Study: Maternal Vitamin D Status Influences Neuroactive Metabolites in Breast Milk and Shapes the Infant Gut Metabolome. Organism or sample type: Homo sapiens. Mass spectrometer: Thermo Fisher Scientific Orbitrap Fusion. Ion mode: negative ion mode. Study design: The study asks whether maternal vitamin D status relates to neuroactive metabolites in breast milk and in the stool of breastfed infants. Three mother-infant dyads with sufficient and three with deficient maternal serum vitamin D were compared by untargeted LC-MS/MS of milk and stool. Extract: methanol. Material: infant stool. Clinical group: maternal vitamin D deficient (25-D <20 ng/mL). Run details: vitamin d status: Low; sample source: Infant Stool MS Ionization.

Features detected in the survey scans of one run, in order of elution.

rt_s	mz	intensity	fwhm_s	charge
1433	100.9335	4.2e4	5	-
1434	115.9206	6.3e4	5	-
1434	112.9855	8.9e4	7	-
1434	117.9286	5.8e4	5	-
1434	145.0506	2.5e4	9	-
1436	112.9855	9.2e4	14	-
1437	362.9582	2.2e4	9	-
1438	146.9233	2.2e4	38	-
1439	180.8401	1.7e4	79	-
1439	362.9555	3.0e4	15	-
1441	391.2882	4.1e4	157	-
1441	145.0506	2.6e4	28	-
1441	117.9286	5.7e4	4	-
1441	318.9684	1.8e4	21	-
1444	115.9206	6.2e4	11	-
1444	100.9335	5.0e4	9	-
1444	544.2587	2.6e4	28	-
1447	144.9234	7.1e4	4	-
1447	115.9206	6.7e4	3	-
1447	117.9286	5.9e4	5	-
1447	362.9829	3.0e4	16	-
1447	568.3615	5.1e4	7	1
1449	362.9585	2.0e4	5	-
1449	218.9861	1.7e4	244	-
1449	537.3281	5.2e4	10	-
1451	158.0823	1.2e5	6	-
1451	100.9335	4.1e4	2	-
1452	112.9855	8.8e4	6	-
1452	144.9234	6.7e4	11	-
1452	347.1711	5.3e4	10	1
1453	362.9547	2.3e4	2	-
1454	115.9206	6.9e4	6	-
1454	117.9286	6.1e4	7	1
1455	129.0557	3.8e4	14	1
1457	158.0823	1.1e5	4	-
1457	117.9286	5.6e4	5	-
1457	117.0192	3.8e4	5	-
1457	362.9551	2.8e4	2	-
1457	100.9335	4.2e4	7	-
1457	129.0556	3.3e4	2	-
1459	318.9905	1.8e4	32	-
1461	202.0710	1.6e4	6	-
1461	117.9286	6.4e4	2	-
1461	362.9827	3.4e4	15	-
1461	146.9233	2.0e4	14	-
1462	112.9855	9.0e4	15	-
1462	100.9335	4.4e4	5	-
1462	519.3907	4.1e4	37	1
1462	617.4816	2.8e4	32	-
1462	318.9704	1.7e4	14	-
1462	362.9557	3.0e4	5	-
1462	318.9685	1.8e4	20	-
1462	202.0715	1.7e4	7	-
1463	158.0823	1.1e5	7	-
1463	144.0666	4.3e4	6	-
1466	117.9286	6.3e4	10	-
1467	362.9829	3.1e4	8	-
1467	202.0832	1.9e4	2	-
1467	202.0844	1.8e4	12	-
1467	318.9904	1.7e4	9	-
1469	100.9335	4.9e4	2	-
1469	144.0666	4.2e4	5	-
1469	373.2776	1.7e4	19	1
1470	144.9234	7.5e4	24	-
1470	117.0192	3.9e4	12	-
1470	466.2890	2.0e4	9	-
1470	158.0823	1.1e5	14	-
1471	465.2856	6.1e4	9	-
1471	385.1687	4.0e4	19	1
1471	277.1809	2.4e4	11	1
1472	117.9286	5.7e4	7	-
1472	145.0506	2.7e4	30	-
1472	114.9340	2.7e4	353	-
1474	115.9206	7.0e4	15	-
1474	480.3094	6.1e4	10	1
1474	132.9234	2.6e4	158	-
1474	362.9558	2.8e4	9	-
1474	251.1483	2.4e4	9	-
1475	146.9233	1.9e4	4	-
1476	115.9206	6.6e4	2	-
1477	112.9855	8.8e4	7	-
1477	117.0192	3.6e4	7	-
1477	343.0852	2.3e4	26	-
1477	129.0557	3.6e4	114	-
1478	115.9206	7.3e4	2	-
1478	117.9286	5.0e4	2	-
1479	515.2684	2.3e4	13	1
1480	100.9335	4.5e4	3	-
1480	192.9288	3.3e4	9	-
1481	144.0666	4.5e4	16	-
1481	117.9286	5.6e4	4	-
1483	112.9855	7.8e4	6	-
1483	117.9286	5.6e4	4	-
1483	100.9335	4.7e4	4	-
1484	115.9206	6.7e4	4	-
1484	114.9340	2.4e4	16	-
1484	362.9829	2.8e4	19	-
1485	362.9555	3.1e4	15	-
1485	318.9684	1.8e4	10	-
1487	447.1896	3.7e4	7	-
1487	629.5542	2.1e4	5	1
1487	357.2175	2.1e4	6	1
1489	362.9826	2.6e4	7	-
1489	299.2715	4.7e4	9	1
1490	158.0823	9.7e4	4	-
1491	100.9335	4.2e4	4	-
1491	300.7164	2.3e4	3	-
1491	297.8123	2.1e4	3	-
1492	337.2326	9.5e4	8	-
1492	345.2642	3.7e4	14	-
1492	362.9563	2.3e4	10	-
1492	144.0666	3.2e4	3	-
1493	112.9855	3.8e4	2	-
1494	299.2692	7.4e4	10	-
1494	158.0822	8.2e4	2	-
1494	299.2743	2.5e4	11	-
1495	599.5541	1.8e4	4	-
1496	336.2389	6.0e4	13	-
1496	400.1869	4.9e4	2	-
1496	100.9335	3.7e4	3	-
1496	134.8946	2.7e4	3	-
1496	338.2360	2.0e4	14	-
1497	114.9340	1.8e4	3	-
1500	100.9335	4.2e4	5	-
1500	362.9585	2.2e4	6	-
1501	115.9206	6.4e4	14	-
1501	117.9286	4.6e4	12	-
1501	357.2175	2.1e4	12	1
1502	447.1897	3.3e4	11	1
1503	362.9557	2.7e4	11	-
1503	144.0666	4.3e4	41	-
1506	117.9286	5.4e4	6	-
1506	235.9261	4.0e4	53	-
1506	362.9828	2.8e4	15	-
1507	115.9206	7.1e4	8	-
1507	100.9335	4.9e4	8	-
1507	318.9904	1.8e4	13	-
1507	202.0844	1.7e4	6	-
1507	146.9233	1.6e4	9	-
1508	117.0192	3.4e4	39	-
1509	158.0823	1.0e5	15	-
1509	362.9553	3.0e4	6	-
1509	112.9855	7.6e4	14	-
1509	192.9288	2.9e4	17	-
1510	441.2856	3.0e4	10	-
1511	145.0506	2.3e4	20	-
1511	100.9335	4.6e4	3	-
1512	279.1635	1.7e4	44	-
1512	158.0823	1.0e5	3	-
1512	132.9234	2.9e4	11	-
1512	114.9340	2.5e4	35	-
1512	391.2882	2.4e4	46	-
1513	203.9367	1.7e4	101	-
1514	112.9855	7.9e4	10	1
1514	117.9286	5.7e4	8	-
1515	174.9561	1.9e4	59	-
1517	100.9335	4.9e4	2	-
1517	466.3302	2.8e4	10	1
1518	362.9823	3.1e4	9	-
1519	362.9558	2.8e4	11	-
1519	318.9684	1.9e4	20	-
1520	158.0823	1.1e5	15	-
1520	144.9234	8.3e4	27	-
1520	100.9335	6.1e4	11	-
1520	117.9286	5.6e4	4	-
1520	362.9829	3.4e4	6	-
1520	318.9905	1.8e4	23	-
1520	202.0844	1.8e4	13	-
1520	145.0506	2.1e4	43	-
1522	190.9284	3.1e4	86	-
1522	184.9843	2.3e4	148	-
1523	464.3145	1.1e5	9	1
1523	554.3822	1.8e4	10	1
1524	362.9556	2.8e4	9	-
1524	362.9585	2.2e4	1	-
1526	362.9829	2.9e4	11	-
1527	117.9286	5.3e4	3	-
1528	477.3432	3.2e4	9	-
1529	115.9208	7.4e4	3	-
1529	146.9233	2.0e4	88	-
1530	112.9855	8.0e4	5	-
1530	192.9288	3.0e4	96	-
1531	362.9799	1.7e4	4	-
1532	117.9286	6.0e4	5	-
1532	387.1141	2.8e4	112	-
1532	318.9685	1.6e4	21	-
1534	112.9855	8.3e4	1	1
1534	132.9234	3.0e4	12	-
1535	117.9286	5.9e4	3	-
1535	362.9829	2.8e4	8	-
1535	318.9905	1.7e4	6	-
1537	117.9286	5.2e4	4	-
1537	362.9552	2.9e4	3	-
1537	112.9855	8.3e4	4	-
1537	114.9340	2.4e4	8	-
1538	158.0823	1.0e5	100	-
1539	362.9558	2.5e4	9	-
1541	100.9335	7.1e4	16	-
1541	117.9286	5.7e4	4	-
1541	144.0666	4.0e4	9	-
